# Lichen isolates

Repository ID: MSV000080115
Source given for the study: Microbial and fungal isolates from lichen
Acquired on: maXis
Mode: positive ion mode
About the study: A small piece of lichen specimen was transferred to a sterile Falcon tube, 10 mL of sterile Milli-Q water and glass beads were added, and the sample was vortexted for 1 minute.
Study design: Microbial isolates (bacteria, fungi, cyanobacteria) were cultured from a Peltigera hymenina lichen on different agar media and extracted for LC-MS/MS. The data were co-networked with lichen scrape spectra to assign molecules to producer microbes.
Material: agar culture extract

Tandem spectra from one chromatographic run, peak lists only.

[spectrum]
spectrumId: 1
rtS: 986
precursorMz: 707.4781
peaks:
95.081[23.7]
110.031[22.1]
127.033[19.5]
145.049[20.6]
150.135[16.4]
152.147[17.6]
208.954[16.4]
243.252[17.6]
244.234[24.8]
265.947[19.1]
299.255[24.4]
300.259[16.8]
314.132[16.8]
327.241[20.2]
351.257[33.6]
369.261[48.1]
370.268[43.2]
371.164[18.3]
387.268[100.0]
388.274[30.2]
400.138[18.7]
437.144[19.1]
441.298[23.3]
524.458[17.6]
591.376[18.7]
671.985[17.2]
678.512[17.6]
703.505[16.8]

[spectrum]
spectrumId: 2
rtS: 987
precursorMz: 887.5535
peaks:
158.971[77.1]
300.914[58.6]
355.245[71.4]
375.259[61.4]
388.276[100.0]
413.292[78.6]
430.891[58.6]
430.936[67.2]
466.111[61.4]
477.355[70.0]
516.232[64.3]
542.943[58.6]
605.305[84.3]
609.420[68.6]
612.791[78.6]
659.005[57.1]
664.945[61.4]
730.999[71.4]
731.828[57.1]
806.052[60.0]
843.589[62.9]
843.913[62.9]
862.084[58.6]
862.558[60.0]
873.212[57.1]
878.301[60.0]
884.837[62.9]
885.406[74.3]

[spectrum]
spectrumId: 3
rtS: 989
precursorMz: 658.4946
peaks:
69.975[60.3]
133.086[84.1]
139.093[80.9]
200.945[74.6]
374.300[60.3]
375.244[100.0]
539.604[68.2]
591.240[69.9]
592.349[73.0]
612.894[57.1]
641.475[60.3]
655.413[55.6]

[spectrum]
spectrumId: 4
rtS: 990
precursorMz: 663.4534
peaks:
117.070[66.7]
185.878[66.7]
252.882[63.5]
294.940[68.3]
309.272[68.3]
335.261[68.3]
345.221[82.6]
375.305[66.7]
379.924[82.6]
430.913[66.7]
442.194[81.0]
452.055[69.9]
459.342[71.5]
463.142[66.7]
482.483[66.7]
498.497[68.3]
516.309[66.7]
552.469[81.0]
572.417[76.2]
593.673[65.1]
598.172[65.1]
600.775[69.9]
607.383[69.9]
622.894[69.9]
633.585[73.1]
650.919[68.3]
660.413[100.0]
661.189[76.2]

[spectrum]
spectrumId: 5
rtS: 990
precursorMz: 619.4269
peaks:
162.088[82.0]
177.116[92.0]
226.939[76.0]
310.997[96.0]
390.298[80.0]
403.146[86.0]
419.140[72.0]
420.334[86.0]
422.246[90.0]
428.964[76.0]
429.286[94.0]
526.407[80.0]
549.344[100.0]
569.938[82.0]
586.758[94.0]
616.493[76.0]
617.422[96.0]
617.570[80.0]

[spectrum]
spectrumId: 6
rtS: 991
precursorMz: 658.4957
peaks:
109.102[31.9]
306.203[36.1]
334.919[32.8]
362.928[40.3]
374.300[46.2]
459.299[31.1]
487.207[39.5]
535.405[31.1]
582.778[37.8]
633.124[31.1]
641.496[43.7]
655.235[32.8]
655.595[37.8]
658.498[100.0]

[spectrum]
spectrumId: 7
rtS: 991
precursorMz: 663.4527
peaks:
184.881[46.3]
219.210[46.3]
243.125[56.3]
252.880[43.8]
283.262[47.5]
374.295[100.0]
374.395[51.3]
375.305[46.3]
408.261[51.3]
414.835[55.0]
439.227[51.3]
482.915[48.8]
495.257[47.5]
505.082[56.3]
520.710[67.5]
598.902[67.5]
642.478[45.0]
658.284[58.8]
659.532[38.8]
660.498[46.3]
661.347[48.8]

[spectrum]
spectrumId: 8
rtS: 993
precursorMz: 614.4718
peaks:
107.082[17.8]
127.150[24.3]
133.080[27.7]
177.113[21.3]
184.891[25.2]
252.002[20.3]
256.248[23.8]
273.172[23.8]
283.268[18.8]
366.180[18.8]
374.307[22.3]
388.914[17.8]
409.149[18.3]
410.161[30.2]
451.677[18.3]
474.549[31.7]
481.180[20.8]
503.057[17.3]
508.747[18.3]
554.425[20.8]
559.785[17.3]
582.642[18.3]
597.459[42.1]
598.469[16.3]
612.391[21.8]
612.883[20.3]
614.478[100.0]

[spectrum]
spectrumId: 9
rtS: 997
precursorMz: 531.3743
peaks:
78.013[70.1]
173.102[58.2]
246.113[61.2]
255.204[56.7]
279.153[61.2]
303.735[61.2]
305.148[68.7]
337.243[52.2]
361.231[80.6]
373.130[64.2]
449.216[67.2]
450.178[88.1]
453.928[47.8]
456.241[52.2]
471.053[52.2]
480.949[67.2]
485.789[55.2]
486.342[52.2]
487.312[67.2]
521.946[58.2]
528.457[86.6]
529.361[100.0]
529.796[88.1]

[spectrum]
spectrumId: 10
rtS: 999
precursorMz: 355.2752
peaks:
122.106[5.1]
164.941[5.5]
187.889[5.6]
193.989[4.9]
197.148[4.6]
224.162[5.5]
224.246[4.6]
237.016[5.8]
243.094[4.6]
283.805[4.8]
312.209[5.3]
315.163[6.3]
331.761[5.7]
336.296[10.4]
353.199[4.4]
355.280[100.0]

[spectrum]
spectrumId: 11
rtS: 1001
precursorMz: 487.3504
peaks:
137.105[73.7]
158.965[48.7]
167.878[56.6]
265.130[52.6]
265.237[64.5]
281.719[50.0]
282.187[75.0]
288.876[51.3]
289.723[55.3]
313.359[78.9]
324.223[65.8]
337.125[48.7]
341.930[46.0]
354.000[48.7]
359.307[76.3]
368.947[51.3]
414.263[57.9]
418.064[55.3]
433.688[61.8]
434.808[46.0]
435.871[56.6]
438.239[48.7]
444.729[46.0]
453.104[48.7]
479.387[72.4]
484.250[65.8]
485.229[43.4]
485.302[100.0]

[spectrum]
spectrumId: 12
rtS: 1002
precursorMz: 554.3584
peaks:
131.083[52.1]
177.110[63.0]
181.915[60.3]
195.789[54.8]
234.189[67.1]
273.179[61.7]
283.275[52.1]
299.249[64.4]
311.254[100.0]
325.270[61.7]
362.927[49.3]
377.208[56.2]
487.386[57.6]
537.276[47.9]
543.875[68.5]
551.449[41.1]
551.883[47.9]

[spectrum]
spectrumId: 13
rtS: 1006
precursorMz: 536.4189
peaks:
158.956[16.7]
194.086[17.9]
226.955[17.9]
265.963[12.6]
282.297[15.4]
299.146[16.3]
328.221[17.9]
366.268[22.4]
400.708[15.9]
407.284[16.7]
427.238[15.9]
440.337[15.0]
441.298[22.0]
473.436[24.0]
489.560[17.5]
493.921[18.7]
502.058[24.0]
513.278[23.2]
517.449[21.5]
533.306[18.7]
533.351[18.7]
533.490[18.3]
534.344[16.7]
536.422[100.0]

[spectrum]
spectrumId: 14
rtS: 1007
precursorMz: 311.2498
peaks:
86.026[6.8]
132.115[8.8]
218.051[8.1]
273.907[8.4]
284.123[6.3]
286.345[8.4]
298.691[5.8]
309.123[11.4]
309.203[11.9]
311.254[100.0]

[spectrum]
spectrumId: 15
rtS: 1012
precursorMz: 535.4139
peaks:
67.059[21.7]
142.960[26.3]
166.126[23.7]
186.195[28.9]
226.948[21.1]
265.953[13.4]
266.249[23.2]
282.271[19.6]
311.264[27.3]
324.191[18.6]
327.204[22.7]
417.254[18.6]
421.824[18.6]
451.242[28.9]
459.337[21.1]
503.383[20.6]
513.273[21.1]
530.771[17.5]
530.827[23.7]
532.358[43.8]
533.333[100.0]
533.837[53.6]

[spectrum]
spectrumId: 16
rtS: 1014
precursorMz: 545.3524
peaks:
152.117[60.9]
247.110[59.4]
254.016[60.9]
259.053[57.8]
300.838[54.7]
301.135[56.3]
344.925[57.8]
345.372[59.4]
428.180[64.1]
485.358[79.7]
506.979[64.1]
511.315[45.3]
511.827[65.6]
514.347[84.4]
537.857[95.3]
542.260[57.8]
542.622[95.3]
543.338[100.0]

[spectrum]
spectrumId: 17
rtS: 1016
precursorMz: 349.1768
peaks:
132.081[8.7]
139.051[7.6]
287.093[5.9]
291.881[10.0]
304.262[5.9]
333.288[7.0]
335.301[7.1]
346.027[7.3]
347.202[14.3]
347.236[4.4]
349.181[100.0]

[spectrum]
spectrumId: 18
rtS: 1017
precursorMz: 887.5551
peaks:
52.919[4.7]
205.156[5.3]
226.943[13.0]
320.864[5.4]
332.954[5.3]
355.263[4.9]
373.256[5.6]
375.259[5.3]
388.855[4.9]
453.935[4.8]
469.921[4.7]
471.290[5.0]
519.266[4.9]
551.360[5.5]
561.515[5.2]
565.313[5.5]
584.883[6.8]
612.613[4.6]
644.916[4.9]
747.313[5.4]
755.661[4.7]
775.381[6.1]
776.751[5.2]
790.093[6.8]
823.555[5.0]
832.398[5.6]
834.674[6.3]
887.559[100.0]

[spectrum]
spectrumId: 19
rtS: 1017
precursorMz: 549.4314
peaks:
217.184[7.6]
249.094[8.4]
251.892[7.8]
265.169[7.8]
278.215[5.8]
279.156[6.0]
291.219[7.6]
320.175[6.3]
337.188[9.1]
338.234[6.3]
346.087[6.6]
351.200[6.4]
366.759[8.1]
371.152[6.0]
392.246[6.8]
411.828[5.8]
435.360[6.1]
446.725[8.4]
454.695[6.8]
489.154[8.8]
506.326[7.1]
512.836[6.4]
529.397[6.1]
534.506[7.4]
543.378[7.6]
546.366[8.3]
546.887[7.3]
549.438[100.0]

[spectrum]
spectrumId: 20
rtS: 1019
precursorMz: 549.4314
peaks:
117.091[7.5]
210.181[9.4]
307.374[7.7]
324.180[8.2]
339.230[6.5]
347.781[7.0]
347.967[7.3]
411.953[6.2]
481.280[7.3]
491.354[4.8]
501.371[8.2]
517.417[6.8]
527.997[10.8]
546.374[23.4]
547.382[5.5]
547.442[6.5]
549.439[100.0]

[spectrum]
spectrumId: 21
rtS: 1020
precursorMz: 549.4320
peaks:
187.136[5.3]
210.193[5.4]
226.948[5.4]
276.889[6.0]
278.146[6.2]
353.386[6.1]
374.303[6.6]
415.260[6.1]
416.474[6.1]
494.380[4.8]
503.454[5.0]
504.822[6.0]
519.333[7.6]
519.388[5.7]
527.946[5.7]
532.520[4.8]
535.031[5.1]
537.478[5.0]
543.369[8.3]
544.093[6.0]
545.691[5.4]
546.360[11.1]
546.989[5.5]
547.322[5.3]
547.379[5.8]
547.497[5.5]
549.437[100.0]

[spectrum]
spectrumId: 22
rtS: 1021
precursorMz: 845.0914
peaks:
66.007[61.7]
176.002[72.6]
192.901[49.3]
256.994[56.2]
258.163[74.0]
270.973[52.1]
325.651[53.4]
352.036[52.1]
355.237[87.7]
362.933[58.9]
370.160[56.2]
417.950[60.3]
434.833[65.7]
485.806[60.3]
536.220[78.1]
566.890[58.9]
625.677[57.5]
646.828[64.4]
661.848[54.8]
702.850[56.2]
708.422[61.7]
723.810[57.5]
770.235[57.5]
779.282[50.7]
780.450[76.7]
815.533[56.2]
828.956[63.0]
841.577[100.0]

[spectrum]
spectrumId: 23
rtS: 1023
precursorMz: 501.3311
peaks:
99.081[8.2]
119.085[7.7]
128.956[9.1]
146.095[9.6]
158.960[14.2]
195.121[8.6]
226.951[17.1]
237.131[8.4]
255.140[7.0]
255.176[8.4]
289.292[7.5]
312.204[7.9]
315.144[7.3]
317.204[7.0]
335.865[11.2]
350.019[8.7]
370.266[8.7]
435.144[8.7]
441.314[7.7]
454.902[9.1]
467.796[7.0]
485.332[8.9]
498.599[10.0]
498.935[8.7]
499.320[12.9]
499.360[18.9]
499.803[7.7]
501.337[100.0]

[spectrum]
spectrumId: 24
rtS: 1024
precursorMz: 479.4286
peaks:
116.958[9.2]
123.076[8.0]
141.124[9.7]
144.076[7.5]
166.077[10.1]
169.089[8.7]
185.094[6.9]
188.101[6.2]
225.148[13.3]
282.903[7.6]
321.325[14.9]
323.227[6.4]
411.307[6.9]
420.117[9.7]
441.281[18.2]
461.263[9.0]
461.428[14.2]
462.418[18.9]
462.449[10.4]
463.423[7.6]
463.664[6.8]
467.740[6.4]
469.321[8.3]
475.173[7.5]
477.115[7.6]
477.360[9.5]
477.437[6.9]
479.434[100.0]

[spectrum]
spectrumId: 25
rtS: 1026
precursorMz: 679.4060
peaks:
146.095[62.5]
174.088[51.1]
180.090[45.5]
228.968[50.0]
296.100[45.5]
343.876[55.7]
351.156[46.6]
372.104[44.3]
378.904[62.5]
393.091[56.8]
407.124[69.3]
414.150[50.0]
459.175[45.5]
473.133[54.5]
474.129[57.9]
534.567[63.7]
546.315[45.5]
566.190[44.3]
573.031[47.7]
575.358[57.9]
584.316[50.0]
625.908[48.9]
640.316[46.6]
646.369[50.0]
676.999[44.3]
677.212[50.0]
677.395[83.0]
677.433[100.0]

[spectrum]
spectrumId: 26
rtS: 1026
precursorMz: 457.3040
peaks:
136.135[42.4]
184.881[33.9]
371.157[33.1]
415.306[31.4]
419.258[34.7]
423.765[39.0]
447.900[35.6]
455.014[36.4]
455.313[100.0]

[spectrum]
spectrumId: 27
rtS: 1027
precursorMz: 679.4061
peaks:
146.122[42.1]
149.933[29.0]
158.963[35.8]
173.080[33.1]
175.955[29.6]
226.948[33.8]
239.085[31.0]
259.018[33.8]
336.919[40.0]
349.990[29.6]
369.211[29.6]
401.230[48.3]
441.010[31.0]
454.305[31.0]
517.983[33.8]
546.333[36.5]
596.294[29.6]
632.983[31.0]
639.475[35.2]
650.941[41.3]
651.871[35.2]
661.024[39.3]
669.433[33.8]
675.455[30.3]
676.146[29.6]
676.911[35.8]
677.401[35.8]
677.445[100.0]

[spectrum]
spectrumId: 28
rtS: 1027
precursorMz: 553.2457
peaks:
93.071[7.2]
129.985[5.9]
149.025[6.4]
158.958[6.1]
226.954[7.0]
255.901[5.8]
321.170[6.5]
328.874[6.5]
352.896[5.8]
371.264[5.6]
372.112[8.2]
373.942[5.8]
397.225[6.4]
419.184[5.9]
420.193[6.1]
422.176[6.1]
441.278[8.2]
455.315[7.0]
484.390[6.8]
504.947[7.0]
528.482[6.1]
535.336[7.0]
549.437[16.4]
550.439[51.5]
551.352[7.0]
551.435[14.5]
551.623[5.8]
553.253[100.0]

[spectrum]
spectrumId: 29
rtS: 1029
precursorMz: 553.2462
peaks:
157.061[11.1]
161.096[10.7]
244.255[10.2]
276.148[13.0]
276.935[11.6]
280.918[14.8]
292.140[11.6]
337.151[11.1]
357.168[10.9]
378.106[10.2]
430.918[10.2]
439.298[11.8]
441.298[10.9]
527.893[12.5]
527.958[11.8]
528.284[13.6]
528.596[11.4]
529.924[11.1]
532.438[10.7]
533.605[10.7]
543.225[10.7]
549.435[14.5]
549.958[13.0]
550.443[100.0]
551.313[11.1]
551.358[13.4]
551.392[12.3]
551.447[41.4]

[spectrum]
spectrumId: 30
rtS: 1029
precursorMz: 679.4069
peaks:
110.106[6.8]
146.117[13.3]
153.984[6.3]
203.060[6.7]
207.016[10.0]
215.218[5.8]
226.949[12.3]
271.983[6.0]
310.308[5.8]
324.175[5.2]
366.916[6.7]
389.303[6.7]
423.273[6.2]
445.187[5.8]
479.295[7.0]
531.350[6.7]
545.152[6.8]
589.537[6.3]
613.884[7.3]
636.995[5.8]
638.785[6.2]
672.624[6.8]
676.672[5.8]
677.370[5.3]
677.406[4.5]
677.457[9.8]
679.412[100.0]

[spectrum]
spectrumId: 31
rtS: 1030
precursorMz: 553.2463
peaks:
193.036[15.6]
201.232[12.5]
226.947[19.8]
253.287[11.9]
297.152[11.9]
299.273[13.3]
343.146[11.6]
356.262[19.3]
415.264[14.7]
419.192[31.2]
420.204[21.5]
445.053[12.7]
455.323[21.5]
487.993[13.0]
507.621[15.6]
527.992[14.4]
529.979[14.2]
533.081[15.9]
534.309[17.0]
537.502[11.9]
545.868[19.5]
548.965[14.7]
549.100[13.9]
550.330[12.5]
550.446[100.0]
550.524[12.5]
551.499[12.5]
551.615[16.1]

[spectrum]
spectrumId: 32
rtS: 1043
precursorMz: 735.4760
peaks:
128.870[67.1]
188.123[78.5]
202.083[54.4]
215.124[51.9]
226.909[51.9]
226.943[93.6]
227.942[51.9]
244.165[73.4]
270.956[51.9]
293.206[54.4]
362.919[69.6]
369.283[50.6]
394.837[55.7]
440.166[58.2]
455.323[53.2]
470.974[58.2]
479.278[50.6]
480.962[74.7]
591.532[65.8]
613.377[62.0]
640.078[53.2]
673.952[65.8]
695.002[54.4]
702.402[51.9]
706.226[67.1]
714.124[63.3]
733.459[59.5]
733.515[100.0]

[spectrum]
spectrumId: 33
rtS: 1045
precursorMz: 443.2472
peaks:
147.069[13.6]
149.047[9.3]
166.160[11.3]
185.008[10.5]
185.041[12.1]
189.039[9.5]
193.055[9.3]
264.931[14.3]
269.004[9.5]
281.696[9.3]
308.167[11.1]
318.998[10.0]
329.177[9.0]
340.379[9.3]
342.011[11.6]
359.025[12.1]
359.338[11.3]
360.426[13.1]
362.041[12.1]
387.068[13.3]
388.209[9.5]
410.702[10.3]
429.068[13.8]
441.249[15.3]
441.295[100.0]

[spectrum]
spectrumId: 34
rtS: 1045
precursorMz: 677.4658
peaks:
261.114[73.2]
313.272[82.2]
337.192[67.9]
441.300[57.2]
443.920[64.3]
462.324[66.1]
476.173[64.3]
490.481[91.0]
543.124[64.3]
567.977[80.4]
613.521[67.9]
631.552[66.1]
643.392[75.0]
651.465[78.6]
662.556[66.1]
672.032[75.0]
673.488[66.1]
674.495[100.0]
675.399[50.0]
675.441[69.6]
675.557[73.2]

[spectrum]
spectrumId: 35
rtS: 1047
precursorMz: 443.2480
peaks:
127.069[7.7]
149.042[8.1]
192.832[10.8]
193.908[10.6]
221.859[10.2]
226.954[8.9]
241.739[9.1]
242.917[8.7]
277.947[9.3]
282.893[8.5]
293.247[9.5]
310.211[9.8]
315.159[8.5]
320.325[9.8]
346.895[8.9]
364.263[8.1]
377.325[8.5]
378.977[9.7]
387.311[8.5]
400.194[8.9]
407.381[8.7]
408.684[9.7]
429.092[14.7]
437.968[7.9]
440.229[12.5]
440.375[10.8]
441.293[100.0]
441.397[9.7]

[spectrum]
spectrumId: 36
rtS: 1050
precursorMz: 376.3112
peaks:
141.096[85.7]
145.161[69.8]
151.933[61.9]
153.922[68.3]
175.955[73.0]
184.894[69.8]
187.050[71.4]
223.156[76.2]
226.948[60.4]
238.904[76.2]
241.282[55.6]
278.774[57.2]
306.903[87.3]
307.957[76.2]
317.198[57.2]
332.337[71.4]
334.187[100.0]
341.250[63.5]

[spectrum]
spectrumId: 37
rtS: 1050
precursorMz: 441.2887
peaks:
167.067[71.9]
178.166[70.3]
190.157[68.7]
238.901[42.2]
258.093[100.0]
297.997[67.2]
371.164[57.8]
376.319[54.7]
383.345[60.9]
421.371[46.9]
422.355[51.6]
438.227[73.4]
439.384[39.1]
439.453[67.2]

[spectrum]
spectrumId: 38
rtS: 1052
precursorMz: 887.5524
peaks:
167.105[66.2]
188.148[62.9]
226.953[100.0]
236.128[71.0]
240.862[93.6]
270.975[64.5]
329.177[64.5]
372.166[69.4]
376.317[74.2]
441.290[69.4]
445.284[72.6]
455.290[77.4]
467.393[72.6]
470.323[72.6]
472.284[51.6]
749.422[74.2]
753.547[56.5]
805.754[74.2]
806.313[59.7]
823.969[58.1]
854.127[56.5]
874.972[75.8]
884.644[56.5]

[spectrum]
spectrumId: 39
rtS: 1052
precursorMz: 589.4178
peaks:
173.079[100.0]
190.081[31.3]
211.071[33.9]
265.964[43.8]
279.749[33.9]
303.125[33.0]
319.147[48.2]
339.829[36.6]
359.067[51.8]
419.323[32.1]
455.040[34.8]
499.506[53.6]
521.128[34.8]
575.454[37.5]
585.905[34.8]
587.541[83.9]

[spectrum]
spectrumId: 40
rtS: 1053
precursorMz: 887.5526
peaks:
158.968[42.2]
217.108[47.8]
226.947[84.4]
240.994[45.6]
268.991[42.2]
287.131[58.9]
295.176[100.0]
302.938[43.3]
313.191[84.4]
338.959[53.3]
421.130[45.6]
441.298[66.7]
444.251[50.0]
456.845[54.4]
457.254[48.9]
465.376[75.6]
469.262[53.3]
504.966[43.3]
604.453[44.4]
611.378[43.3]
662.663[50.0]
699.799[45.6]
761.314[46.6]
783.847[47.8]
820.470[52.2]
883.584[93.3]
885.252[43.3]
885.424[50.0]

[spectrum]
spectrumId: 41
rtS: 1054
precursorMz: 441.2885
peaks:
129.982[4.4]
167.813[3.7]
233.109[3.4]
281.238[3.1]
291.345[3.4]
293.162[3.7]
302.210[5.0]
304.981[3.9]
305.976[3.2]
316.168[3.1]
333.197[3.1]
348.290[3.3]
371.165[4.5]
372.167[5.2]
376.308[3.1]
377.201[5.7]
400.234[3.6]
402.231[4.4]
410.932[3.2]
419.330[4.0]
437.786[3.4]
438.269[4.0]
438.399[4.1]
438.785[3.4]
439.269[3.4]
439.327[3.3]
439.374[6.7]
441.295[100.0]

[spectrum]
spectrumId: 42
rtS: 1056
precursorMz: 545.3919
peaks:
143.089[42.2]
173.083[41.3]
220.095[46.8]
234.143[46.8]
245.071[40.4]
345.701[54.1]
360.077[38.5]
388.851[37.6]
409.194[45.0]
430.845[39.5]
441.300[72.5]
464.985[40.4]
473.305[40.4]
477.362[45.0]
479.984[44.0]
486.389[44.0]
489.335[44.0]
500.769[37.6]
502.307[44.0]
521.645[56.9]
539.256[39.5]
540.491[52.3]
542.367[56.0]
542.631[100.0]
542.905[45.9]
542.962[59.7]
543.293[83.5]
543.348[63.3]

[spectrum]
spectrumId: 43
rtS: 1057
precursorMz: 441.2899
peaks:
163.148[3.5]
185.005[4.1]
226.945[5.5]
239.155[3.5]
243.090[3.5]
253.138[4.6]
261.203[3.5]
278.252[5.2]
314.321[4.8]
315.158[3.9]
321.222[3.4]
325.945[3.7]
340.213[3.2]
355.075[4.1]
360.141[4.0]
361.139[3.4]
371.165[5.5]
376.328[3.9]
399.228[3.5]
409.121[4.9]
421.345[3.3]
429.461[4.9]
438.235[5.0]
438.284[4.4]
438.384[6.0]
439.274[5.6]
439.368[8.1]
441.296[100.0]

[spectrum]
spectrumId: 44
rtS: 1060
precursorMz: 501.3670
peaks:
147.078[44.6]
164.913[43.5]
173.086[47.8]
177.081[46.7]
200.201[46.7]
226.952[100.0]
227.966[44.6]
232.132[45.7]
285.168[50.0]
294.950[51.1]
306.893[50.0]
320.119[64.1]
332.160[51.1]
333.027[48.9]
355.267[47.8]
385.867[48.9]
392.184[41.3]
424.298[41.3]
430.904[44.6]
437.336[47.8]
440.150[54.3]
441.292[43.5]
476.546[45.7]
486.206[45.7]
497.049[55.4]
498.532[48.9]
498.826[44.6]
499.319[51.1]

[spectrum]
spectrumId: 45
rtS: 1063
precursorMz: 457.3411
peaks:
99.137[8.7]
184.886[7.6]
232.972[10.1]
237.196[6.4]
280.998[8.4]
282.943[6.2]
339.036[5.9]
352.294[6.7]
395.339[5.4]
431.490[6.1]
437.418[7.8]
438.388[5.8]
453.403[7.3]
455.272[12.9]
455.322[10.9]
455.429[15.2]
457.347[100.0]

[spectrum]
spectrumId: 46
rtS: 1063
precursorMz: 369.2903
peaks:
140.883[4.1]
195.238[3.1]
212.902[4.5]
222.969[3.7]
239.183[4.0]
240.142[3.7]
243.882[4.4]
263.157[3.2]
269.876[5.3]
279.998[3.2]
285.248[4.2]
293.148[3.5]
295.692[3.1]
301.169[3.3]
305.718[3.3]
314.361[3.0]
329.249[4.0]
365.160[3.7]
367.173[3.7]
367.255[4.2]
367.346[3.2]
369.295[100.0]

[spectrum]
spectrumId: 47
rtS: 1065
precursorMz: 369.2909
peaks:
133.029[7.1]
184.891[5.7]
185.149[5.2]
205.230[5.7]
216.036[4.8]
232.982[4.9]
257.217[5.0]
268.280[8.2]
285.053[6.6]
301.208[4.5]
309.202[5.7]
311.210[5.2]
328.949[7.5]
329.172[5.2]
333.292[4.6]
367.223[5.3]
369.295[100.0]

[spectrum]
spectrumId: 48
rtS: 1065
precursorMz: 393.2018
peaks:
175.791[10.1]
213.019[8.7]
257.074[9.3]
314.364[8.3]
319.292[8.7]
350.209[9.9]
390.250[10.2]
391.291[8.0]
391.336[11.0]
393.206[100.0]

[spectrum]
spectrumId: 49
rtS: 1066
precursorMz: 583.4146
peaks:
95.088[100.0]
158.973[57.2]
175.055[79.4]
201.775[61.9]
269.955[76.2]
282.287[79.4]
284.717[93.7]
319.260[61.9]
330.887[61.9]
337.129[63.5]
348.892[57.2]
354.352[82.5]
358.169[82.5]
372.174[58.7]
380.082[63.5]
387.863[76.2]
444.981[61.9]
447.916[60.3]
484.333[63.5]
501.339[65.1]
536.980[71.4]
565.328[95.2]
576.441[58.7]
580.367[60.3]
580.534[60.3]
581.254[66.7]
581.393[60.3]
581.840[69.8]

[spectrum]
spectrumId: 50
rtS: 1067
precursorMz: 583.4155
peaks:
128.157[3.2]
131.069[3.5]
146.116[4.9]
177.113[3.2]
226.958[4.2]
235.153[3.2]
244.999[3.5]
266.964[3.1]
302.293[4.9]
358.163[4.2]
365.833[3.7]
377.193[2.8]
401.739[3.2]
415.025[3.6]
415.848[3.2]
429.445[3.3]
460.220[3.1]
480.813[3.5]
497.314[2.9]
520.386[3.9]
534.304[3.5]
552.477[3.1]
563.507[3.3]
579.911[3.5]
580.448[3.4]
581.158[3.0]
581.379[2.9]
583.420[100.0]

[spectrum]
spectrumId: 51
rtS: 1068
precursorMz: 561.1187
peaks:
133.098[5.2]
212.955[8.0]
217.105[6.1]
237.082[5.5]
237.107[4.8]
249.151[6.3]
282.280[9.8]
283.228[7.0]
320.870[5.2]
341.330[6.8]
358.930[4.8]
369.103[5.2]
398.864[5.0]
411.145[4.8]
427.315[5.0]
469.860[6.5]
505.698[5.5]
514.342[5.7]
544.510[6.6]
546.528[5.1]
557.983[8.6]
558.260[6.5]
558.434[4.8]
558.509[5.3]
559.128[100.0]
559.314[5.2]
559.383[54.5]
559.523[7.2]
